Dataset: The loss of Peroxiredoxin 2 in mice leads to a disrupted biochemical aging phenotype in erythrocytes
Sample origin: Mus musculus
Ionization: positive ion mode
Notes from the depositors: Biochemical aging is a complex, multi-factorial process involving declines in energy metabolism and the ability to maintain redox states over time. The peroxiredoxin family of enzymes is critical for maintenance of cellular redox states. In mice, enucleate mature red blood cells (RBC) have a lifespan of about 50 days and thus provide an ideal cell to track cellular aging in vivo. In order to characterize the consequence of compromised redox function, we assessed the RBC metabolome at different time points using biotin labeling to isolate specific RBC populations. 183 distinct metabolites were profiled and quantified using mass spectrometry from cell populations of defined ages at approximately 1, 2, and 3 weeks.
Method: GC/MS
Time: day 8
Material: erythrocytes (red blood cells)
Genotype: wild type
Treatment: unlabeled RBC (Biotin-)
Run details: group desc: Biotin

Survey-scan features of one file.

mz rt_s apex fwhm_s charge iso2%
184.5 182 4.6e6 2 - -
70.1 182 5.3e7 1 - -
171.3 182 8.9e5 1 - -
114.6 182 3.8e6 2 - -
221.1 183 9.8e7 1 1 11
205.1 183 6.5e6 1 1 21
218.9 183 2.4e6 2 - -
219.5 183 1.8e6 1 - -
95.0 183 1.3e6 1 - -
218.2 183 1.3e6 2 - -
217.1 183 4.3e5 1 - -
129.6 186 9.7e5 2 - -
130.1 187 4.1e6 2 - -
144.2 187 1.4e6 2 - -
129.2 187 5.0e5 2 - -
151.0 188 1.0e6 1 - -
244.1 188 4.9e5 1 1 15
58.1 189 2.2e6 1 - -
131.0 190 7.5e5 1 - -
147.1 191 9.4e6 1 1 8
153.0 191 5.0e6 1 1 -
155.0 191 2.0e6 1 1 5
66.1 191 1.0e6 1 - -
181.1 191 9.3e5 1 1 -
146.1 191 5.8e5 3 - -
93.0 191 5.6e5 1 1 27
145.4 191 4.1e5 1 - -
152.0 191 4.0e5 1 - -
117.1 191 3.8e5 1 - -
137.0 191 3.5e5 1 - -
79.0 191 3.3e5 1 1 -
116.1 192 4.1e5 1 - -
149.1 196 7.8e5 1 - -
56.1 198 1.2e6 1 - -
69.1 198 6.4e5 1 - -
144.1 198 5.7e5 1 - -
59.1 198 3.9e5 2 - -
89.1 198 7.0e5 1 1 6
143.1 201 5.5e5 1 - -
131.1 202 5.7e5 1 - -
147.1 202 1.1e7 1 1 8
203.2 202 1.3e6 1 1 12
146.1 202 8.8e5 1 - -
66.0 202 8.3e5 1 - -
114.1 202 5.9e5 1 - -
145.2 202 5.1e5 1 - -
58.1 203 8.7e6 1 - -
101.1 203 8.1e6 1 - -
86.1 203 3.8e6 1 - -
72.0 203 3.3e6 3 - -
56.1 203 8.4e5 2 - -
57.1 203 4.8e5 2 - -
143.1 204 1.2e6 1 - -
55.1 204 5.7e5 1 - -
157.6 204 4.2e5 2 - -
73.0 204 3.1e7 2 - -
70.0 204 2.3e7 1 1 -
144.1 204 1.5e7 1 1 5
159.1 204 1.0e7 1 1 4
75.0 204 8.0e6 1 1 -
102.1 204 5.6e6 1 1 4
116.1 204 5.6e6 1 1 3
74.1 204 4.1e6 1 - -
69.1 204 3.5e6 1 - -
158.1 204 3.1e6 1 - -
59.1 204 2.1e6 1 - -
100.1 204 1.4e6 2 - -
68.2 204 9.9e5 2 - -
142.1 204 8.0e5 1 - -
115.1 204 7.9e5 1 - -
131.1 204 6.5e5 1 - -
61.0 204 6.4e5 1 1 15
60.1 204 5.1e5 2 - -
64.6 204 4.4e5 2 - -
157.2 204 4.1e5 1 - -
187.8 205 3.7e5 1 - -
130.1 206 5.0e6 1 1 4
158.2 206 1.1e6 1 - -
129.3 206 5.3e5 1 - -
59.1 207 6.2e5 1 - -
189.2 209 1.2e6 1 - -
172.1 209 8.3e5 1 - -
58.1 209 8.1e5 1 - -
116.1 209 6.4e5 1 - -
85.1 209 5.9e5 1 - -
98.4 209 3.8e5 2 - -
158.2 209 3.7e5 1 - -
174.1 210 2.4e7 1 1 8
100.0 210 2.1e7 1 1 5
73.0 210 1.9e7 1 1 -
59.1 210 6.2e6 1 1 3
86.1 210 3.9e6 1 1 5
130.1 210 2.3e6 1 - -
172.9 210 1.8e6 1 - -
173.5 210 1.7e6 2 - -
117.1 210 1.1e6 1 1 6
131.1 210 9.5e5 1 - -
99.1 210 9.3e5 1 - -
114.1 210 6.4e5 1 - -
116.0 210 5.3e5 2 - -
98.6 210 5.0e5 2 - -
79.6 210 4.7e5 2 1 -
115.1 210 3.5e5 1 - -
190.2 210 3.3e5 1 - -
72.1 210 1.2e6 2 - -
56.1 211 1.6e7 1 - -
71.1 211 6.4e6 1 - -
113.1 211 4.6e6 1 - -
70.1 211 1.9e6 1 - -
112.1 211 8.6e5 1 - -
54.2 211 6.1e5 1 - -
55.1 211 7.3e5 2 - -
163.1 212 1.9e6 1 1 13
170.2 212 6.2e5 1 - -
171.1 212 6.4e6 1 1 -
78.0 212 6.7e5 1 - -
64.1 212 3.6e5 2 - -
142.8 213 3.2e6 2 - -
173.2 213 7.7e5 2 - -
141.2 213 7.6e5 1 - -
130.1 213 5.7e5 1 - -
85.1 213 5.1e5 1 - -
68.1 213 4.4e5 1 - -
73.0 213 1.0e8 1 1 3
144.1 213 8.1e7 1 1 4
158.1 213 3.0e7 1 1 4
59.1 213 1.2e7 1 1 4
143.3 213 6.9e6 2 - -
70.0 213 5.2e6 1 - -
102.1 213 5.2e6 1 1 4
100.1 213 5.2e6 1 - -
142.2 213 3.6e6 1 - -
57.1 213 2.4e6 1 - -
58.1 213 2.4e6 1 - -
86.1 213 2.3e6 1 - -
98.1 213 1.9e6 1 - -
71.1 213 1.7e6 1 - -
55.1 213 1.6e6 1 - -
156.2 213 1.6e6 1 - -
114.1 213 1.5e6 2 - -
84.1 213 1.3e6 1 - -
101.2 213 1.2e6 1 - -
128.0 213 9.0e5 1 - -
116.1 213 6.5e5 1 - -
69.1 213 5.9e5 2 - -
115.2 213 5.4e5 1 - -
54.1 213 4.2e5 1 - -
64.8 213 4.2e5 1 - -
155.2 213 3.9e5 1 - -
129.1 213 3.9e5 1 - -
87.1 213 3.6e5 2 - -
140.3 213 3.6e5 1 - -
74.1 219 9.6e5 2 - -
72.0 219 5.7e6 1 - -
87.1 219 3.7e6 1 1 1
58.1 219 3.4e6 1 - -
86.3 219 6.1e5 1 - -
55.1 219 3.3e5 2 - -
70.1 219 3.2e5 2 - -
71.1 220 3.9e5 2 - -
129.2 220 5.0e5 1 - -
73.0 220 9.0e6 2 - -
130.1 220 5.2e6 1 1 4
158.2 220 1.2e6 1 1 7
59.1 220 6.5e5 2 - -
116.1 220 4.7e5 1 - -
281.1 222 2.1e6 1 1 17
219.6 222 5.3e5 2 - -
263.2 223 2.2e6 1 1 13
205.1 223 1.7e6 1 - -
191.1 223 8.3e5 1 - -
218.6 223 4.2e5 2 - -
190.2 223 4.0e5 1 - -
73.0 223 2.2e7 1 1 5
221.1 223 2.1e7 1 1 12
147.1 223 1.8e6 1 1 10
133.1 223 1.5e6 1 - -
207.1 223 1.2e6 3 - -
175.1 223 1.2e6 1 1 20
262.2 223 8.8e5 1 - -
189.1 223 7.9e5 1 - -
131.1 223 6.9e5 1 - -
59.1 223 5.7e5 1 1 15
132.3 223 5.5e5 1 - -
206.2 223 4.9e5 2 - -
174.2 223 3.8e5 1 - -
126.0 232 4.1e5 1 1 3
86.1 233 1.2e6 1 1 -
56.1 233 6.4e5 1 - -
183.1 233 5.2e5 1 1 -
69.1 233 5.1e5 2 - -
57.1 233 3.4e5 2 - -
58.1 233 5.4e6 1 1 -
72.1 233 1.6e6 2 - -
115.1 233 1.2e6 1 1 -
100.1 233 3.5e5 2 - -
281.1 234 3.6e5 2 1 -
129.0 237 4.1e5 2 - -
75.1 237 8.0e5 2 - -
263.2 245 7.3e5 1 - -
